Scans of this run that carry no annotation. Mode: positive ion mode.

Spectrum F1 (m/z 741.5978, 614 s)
{67.0584,"298" | 81.0707,"326" | 95.0852,"365" | 109.1008,"353" | 121.1034,"357" | 184.0719,"1047" | 265.2518,"604" | 308.2914,"380" | 339.2890,"443" | 341.3068,"388" | 437.3630,"329" | 597.4841,"1090" | 598.4875,"569" | 603.5253,"522" | 605.5493,"10000" | 606.5542,"1114" | 738.5651,"322" | 741.5997,"3066"}

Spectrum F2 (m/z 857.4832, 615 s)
{305.9762,"1071" | 306.9836,"260" | 405.3002,"310" | 411.3415,"384" | 433.3309,"577" | 551.5110,"337" | 573.4814,"280" | 689.5695,"10000" | 690.5721,"5444" | 691.5793,"1005" | 715.5862,"3064" | 716.5866,"1821" | 717.5984,"421"}

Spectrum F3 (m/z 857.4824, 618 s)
{305.9815,"752" | 411.3475,"560" | 433.3285,"695" | 434.3330,"252" | 551.5044,"488" | 552.5000,"231" | 573.4826,"392" | 689.5699,"10000" | 690.5737,"4573" | 691.5753,"1096" | 715.5856,"3027" | 716.5948,"878" | 717.5956,"273" | 790.5245,"285" | 857.4771,"228"}

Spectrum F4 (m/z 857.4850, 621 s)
{305.9820,"624" | 411.3456,"668" | 412.3528,"256" | 433.3344,"530" | 434.3365,"371" | 439.3707,"233" | 493.3519,"374" | 551.4998,"400" | 573.4938,"262" | 689.5693,"10000" | 690.5729,"5176" | 691.5765,"1376" | 715.5834,"3118" | 716.5906,"1083"}

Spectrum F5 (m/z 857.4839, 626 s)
{195.0882,"406" | 411.3495,"684" | 433.3289,"625" | 434.3309,"285" | 551.5005,"786" | 573.4860,"475" | 689.5705,"10000" | 690.5731,"6060" | 691.5706,"2302" | 692.5734,"358" | 715.5852,"2438" | 716.5917,"1305"}

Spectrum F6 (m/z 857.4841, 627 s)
{195.0850,"228" | 305.9803,"275" | 411.3510,"787" | 433.3302,"712" | 552.5190,"353" | 573.4930,"458" | 689.5689,"10000" | 690.5741,"5186" | 691.5741,"838" | 692.5820,"446" | 715.5854,"1484" | 716.5881,"865" | 717.5891,"401"}

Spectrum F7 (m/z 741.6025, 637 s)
{437.3618,"1178" | 459.3428,"503" | 603.5270,"592" | 605.5544,"2339" | 625.5163,"424" | 741.6022,"10000"}

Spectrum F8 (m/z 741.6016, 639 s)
{437.3635,"611" | 605.5500,"3462" | 741.5995,"10000"}

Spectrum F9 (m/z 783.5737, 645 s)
{146.9807,"2428" | 184.0728,"10000" | 185.0789,"540" | 411.3440,"616" | 433.3286,"636" | 577.5217,"809" | 599.5001,"2576" | 715.5853,"8613" | 716.5894,"3628" | 717.5939,"623" | 723.4925,"1760" | 724.4921,"552" | 783.5669,"758"}

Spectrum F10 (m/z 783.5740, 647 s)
{146.9806,"1284" | 184.0736,"10000" | 185.0761,"505" | 411.3403,"661" | 437.3684,"661" | 521.3876,"598" | 577.5174,"1166" | 578.5265,"698" | 599.4985,"966" | 600.5044,"598" | 715.5845,"6016" | 716.5859,"3960" | 717.5971,"1160" | 723.4924,"842"}

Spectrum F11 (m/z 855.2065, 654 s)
{223.0640,"193" | 281.0466,"211" | 285.0079,"282" | 299.0585,"274" | 300.0631,"204" | 355.0706,"857" | 356.0681,"465" | 357.0656,"453" | 358.0704,"172" | 359.0325,"366" | 360.0291,"187" | 361.0244,"268" | 372.1022,"182" | 373.0953,"242" | 429.0876,"231" | 689.5734,"1370" | 690.5817,"497" | 691.5664,"172" | 715.5795,"533" | 716.5938,"422" | 741.6010,"338" | 855.2057,"10000"}

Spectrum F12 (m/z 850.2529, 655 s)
{223.0620,"2510" | 225.0394,"1593" | 281.0478,"1086" | 285.0121,"1484" | 299.0619,"5864" | 300.0610,"966" | 341.0172,"1255" | 355.0697,"10000" | 356.0715,"5298" | 357.0690,"2251" | 359.0262,"3784" | 360.0278,"1464" | 361.0268,"966" | 371.1044,"3696" | 372.1025,"1096" | 373.1008,"1394" | 429.0854,"2859" | 430.0886,"1195" | 445.1241,"1205" | 549.4911,"1205" | 715.5848,"3008" | 716.5995,"1415"}

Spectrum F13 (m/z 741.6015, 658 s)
{109.1014,"148" | 437.3619,"790" | 438.3633,"325" | 439.3739,"282" | 459.3451,"790" | 460.3434,"232" | 603.5432,"526" | 604.5306,"179" | 625.5195,"345" | 739.5090,"154" | 741.6013,"10000"}

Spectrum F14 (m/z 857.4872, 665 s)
{405.3005,"754" | 434.3380,"541" | 689.5679,"10000" | 690.5735,"4971" | 691.5714,"1788" | 715.5867,"842"}

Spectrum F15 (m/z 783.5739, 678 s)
{146.9819,"733" | 184.0742,"1455" | 411.3459,"785" | 433.3285,"483" | 577.5244,"619" | 600.5101,"613" | 627.5350,"608" | 715.5839,"10000" | 716.5889,"5273" | 717.5881,"1294" | 723.4960,"452" | 783.5649,"499"}

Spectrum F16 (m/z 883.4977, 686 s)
{173.9887,"621" | 715.5837,"10000" | 716.5895,"5527" | 717.5950,"1349"}

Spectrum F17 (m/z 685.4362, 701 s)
{685.4362,"10000"}

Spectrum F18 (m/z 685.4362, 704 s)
{685.4358,"10000"}

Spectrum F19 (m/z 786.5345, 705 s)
{122.0979,"315" | 123.0916,"1302" | 124.0872,"10000" | 125.0822,"2617" | 126.1042,"260" | 146.9811,"281" | 184.0719,"1272" | 495.2591,"281" | 551.3284,"726" | 607.3913,"802" | 608.3941,"692" | 663.4558,"346" | 664.4521,"322" | 715.5851,"829" | 716.5847,"696"}

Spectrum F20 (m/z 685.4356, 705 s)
{685.4363,"10000"}

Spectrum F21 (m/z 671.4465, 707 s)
{299.2223,"768" | 312.2986,"241" | 321.2027,"654" | 383.3207,"260" | 409.3380,"663" | 493.4211,"591" | 494.4273,"244" | 515.4112,"606" | 516.4070,"295" | 603.3887,"394" | 603.4597,"10000" | 604.4661,"4426" | 605.4733,"1025"}

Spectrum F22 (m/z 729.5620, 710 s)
{317.2100,"462" | 319.2234,"1335" | 320.2262,"408" | 321.2380,"251" | 409.3278,"491" | 411.3467,"260" | 431.3105,"460" | 445.2957,"956" | 446.3026,"223" | 447.3102,"408" | 589.4773,"223" | 603.4631,"508" | 611.4677,"223" | 639.4971,"622" | 640.4911,"488" | 641.5144,"377" | 642.5115,"220" | 685.4362,"3440" | 686.4390,"1798" | 687.4396,"511" | 727.5501,"10000" | 729.5636,"9072"}

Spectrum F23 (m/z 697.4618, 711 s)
{293.2075,"1902" | 311.2971,"1000" | 419.2779,"1195" | 445.2973,"1061" | 613.4781,"1877" | 614.4832,"1281" | 629.4739,"10000" | 630.4740,"4023" | 631.4871,"1012"}

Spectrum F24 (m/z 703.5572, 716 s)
{321.2408,"509" | 439.3817,"605" | 531.3986,"649" | 563.4653,"656" | 564.4680,"1464" | 615.4850,"503" | 701.5361,"6221" | 703.5535,"10000"}

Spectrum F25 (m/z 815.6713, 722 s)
{321.2403,"886" | 531.4047,"545" | 559.4387,"833" | 560.4349,"637" | 813.6617,"1738" | 815.6729,"10000"}

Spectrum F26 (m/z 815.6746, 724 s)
{321.2423,"1753" | 531.4053,"520" | 559.4258,"602" | 813.6541,"1213" | 815.6731,"10000"}

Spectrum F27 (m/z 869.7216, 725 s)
{319.2241,"584" | 321.2349,"444" | 587.4583,"353" | 613.4837,"558" | 703.5802,"709" | 704.5847,"656" | 801.6996,"1032" | 802.6936,"417" | 866.6972,"626" | 867.7030,"1260" | 869.7202,"10000"}

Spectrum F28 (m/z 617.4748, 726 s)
{415.9712,"949" | 475.9928,"1528" | 477.9884,"1666" | 507.4413,"1111" | 540.0050,"3923" | 558.0087,"1320" | 615.5054,"1539" | 615.5839,"10000" | 617.4792,"6216"}

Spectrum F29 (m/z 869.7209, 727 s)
{319.2234,"1125" | 321.2371,"853" | 551.4983,"457" | 585.4455,"471" | 586.4487,"391" | 587.4697,"645" | 613.4795,"509" | 614.4877,"683" | 703.5854,"2365" | 704.5834,"650" | 730.6085,"603" | 801.6962,"1794" | 802.7077,"1125" | 865.6873,"499" | 866.6909,"438" | 867.7007,"1941" | 869.7177,"10000"}

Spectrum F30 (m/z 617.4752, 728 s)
{331.9645,"1229" | 455.9766,"1383" | 477.9951,"1920" | 540.0053,"2781" | 558.0133,"1414" | 615.5046,"1951" | 615.5775,"10000" | 617.4785,"6743"}

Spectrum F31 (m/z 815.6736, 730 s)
{321.2395,"1159" | 322.2461,"224" | 495.4446,"213" | 531.4046,"434" | 559.4349,"626" | 587.4603,"378" | 615.4940,"211" | 813.6513,"1050" | 815.6725,"10000"}

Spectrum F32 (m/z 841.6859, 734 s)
{321.2379,"911" | 559.4315,"559" | 605.4755,"1799" | 606.4783,"933" | 641.5186,"450" | 703.5826,"1586" | 704.5786,"1443" | 839.6650,"2249" | 841.6912,"10000"}

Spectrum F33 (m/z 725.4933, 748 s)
{355.2855,"603" | 657.5060,"10000" | 658.5096,"3076" | 659.5177,"1023" | 685.4357,"1644" | 686.4426,"597"}

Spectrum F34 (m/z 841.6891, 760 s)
{293.2081,"689" | 559.4294,"401" | 839.6829,"1177" | 841.6899,"10000"}

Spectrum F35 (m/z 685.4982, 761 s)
{617.4050,"516" | 617.5137,"10000" | 618.5143,"3855" | 619.4930,"1407" | 683.5273,"2024"}

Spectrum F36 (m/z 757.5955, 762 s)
{184.0739,"1049" | 321.2358,"707" | 322.2527,"397" | 475.3323,"733" | 618.5154,"473" | 641.5206,"855" | 642.5253,"595" | 755.5862,"1685" | 757.5947,"10000"}

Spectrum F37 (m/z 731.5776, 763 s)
{293.2082,"426" | 321.2401,"1506" | 411.3428,"432" | 447.3068,"268" | 475.3369,"730" | 476.3404,"432" | 503.3691,"243" | 559.4394,"243" | 615.4962,"870" | 616.4965,"380" | 729.5947,"1451" | 731.5804,"10000"}

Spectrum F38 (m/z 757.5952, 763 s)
{184.0710,"505" | 321.2364,"1002" | 437.3572,"386" | 475.3413,"980" | 618.5202,"294" | 641.5108,"417" | 755.5940,"1198" | 755.6832,"310" | 757.5944,"10000"}

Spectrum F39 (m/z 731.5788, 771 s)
{293.2045,"307" | 295.2267,"281" | 321.2405,"1787" | 322.2395,"419" | 323.2528,"330" | 411.3489,"343" | 447.3095,"426" | 475.3362,"264" | 477.3508,"406" | 615.4954,"373" | 643.5349,"393" | 729.5722,"773" | 731.5786,"10000"}

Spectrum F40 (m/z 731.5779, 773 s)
{321.2399,"942" | 322.2390,"670" | 411.3425,"684" | 439.3752,"488" | 447.3053,"779" | 475.3347,"373" | 615.4891,"469" | 616.5055,"378" | 617.5134,"440" | 729.5942,"1272" | 731.5787,"10000"}

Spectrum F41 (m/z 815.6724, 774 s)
{321.2390,"1181" | 322.2458,"422" | 489.3939,"302" | 495.4420,"504" | 531.3934,"380" | 559.4363,"472" | 587.4604,"326" | 588.4792,"273" | 745.6353,"1718" | 746.6371,"1224" | 813.5981,"287" | 815.6715,"10000"}

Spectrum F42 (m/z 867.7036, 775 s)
{319.2244,"2323" | 321.2457,"626" | 585.4464,"700" | 613.4865,"998" | 865.6877,"789" | 867.7048,"10000"}

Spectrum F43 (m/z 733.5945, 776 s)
{321.2347,"712" | 322.2429,"429" | 411.3470,"444" | 433.3363,"293" | 447.3038,"544" | 449.3144,"301" | 475.3367,"465" | 477.3589,"304" | 617.5054,"436" | 643.5265,"461" | 731.5784,"10000" | 733.5952,"8726"}

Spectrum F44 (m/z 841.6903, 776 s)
{293.2114,"228" | 319.2237,"630" | 557.4156,"243" | 559.4281,"449" | 585.4574,"292" | 671.5086,"238" | 771.6467,"1008" | 772.6536,"601" | 841.6909,"10000"}

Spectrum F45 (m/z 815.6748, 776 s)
{321.2404,"1002" | 439.3685,"270" | 467.4052,"273" | 495.4403,"276" | 496.4425,"341" | 531.3925,"293" | 560.4316,"293" | 745.6311,"2751" | 746.6315,"1376" | 815.6723,"10000"}

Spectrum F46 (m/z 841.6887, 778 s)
{319.2256,"612" | 321.2404,"540" | 523.4684,"177" | 559.4270,"333" | 585.4494,"503" | 586.4473,"306" | 613.4844,"203" | 615.5098,"175" | 771.6469,"925" | 772.6524,"627" | 839.6768,"261" | 841.6899,"10000"}

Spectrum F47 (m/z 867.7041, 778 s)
{319.2237,"470" | 615.4859,"387" | 867.7040,"10000"}

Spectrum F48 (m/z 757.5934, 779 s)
{184.0729,"1227" | 319.2229,"1242" | 321.2439,"947" | 323.2521,"385" | 755.5820,"401" | 755.6573,"541" | 757.5957,"10000"}

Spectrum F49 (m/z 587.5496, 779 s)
{587.5474,"10000"}

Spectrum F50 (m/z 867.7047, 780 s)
{319.2261,"1779" | 585.4482,"1060" | 633.5038,"601" | 729.6292,"601" | 745.6266,"607" | 797.6549,"502" | 865.6894,"1053" | 867.7031,"10000"}

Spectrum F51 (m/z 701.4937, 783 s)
{155.1409,"1043" | 405.2963,"554" | 633.5042,"10000" | 634.5086,"5088" | 635.5136,"1235"}

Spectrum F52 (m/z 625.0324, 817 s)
{393.9706,"224" | 475.9922,"257" | 477.9887,"395" | 540.0061,"1112" | 558.0161,"374" | 622.0288,"10000" | 623.0313,"1776"}

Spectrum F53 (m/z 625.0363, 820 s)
{393.9698,"271" | 455.9866,"208" | 475.9937,"268" | 477.9895,"525" | 540.0063,"1211" | 558.0165,"433" | 622.0291,"10000" | 623.0319,"1727"}

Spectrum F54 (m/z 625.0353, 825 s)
{393.9708,"274" | 455.9875,"251" | 475.9941,"268" | 477.9893,"476" | 540.0056,"1271" | 558.0157,"449" | 622.0291,"10000" | 623.0320,"1693"}

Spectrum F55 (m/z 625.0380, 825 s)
{393.9707,"259" | 413.9765,"211" | 455.9873,"263" | 475.9940,"261" | 477.9890,"503" | 540.0063,"1260" | 558.0170,"445" | 622.0290,"10000" | 623.0325,"1805"}

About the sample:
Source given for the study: food metagenome
Acquired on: maXis
Sample: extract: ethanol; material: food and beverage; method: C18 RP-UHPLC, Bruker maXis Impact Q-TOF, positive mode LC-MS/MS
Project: Global Foodomics dataset 3500
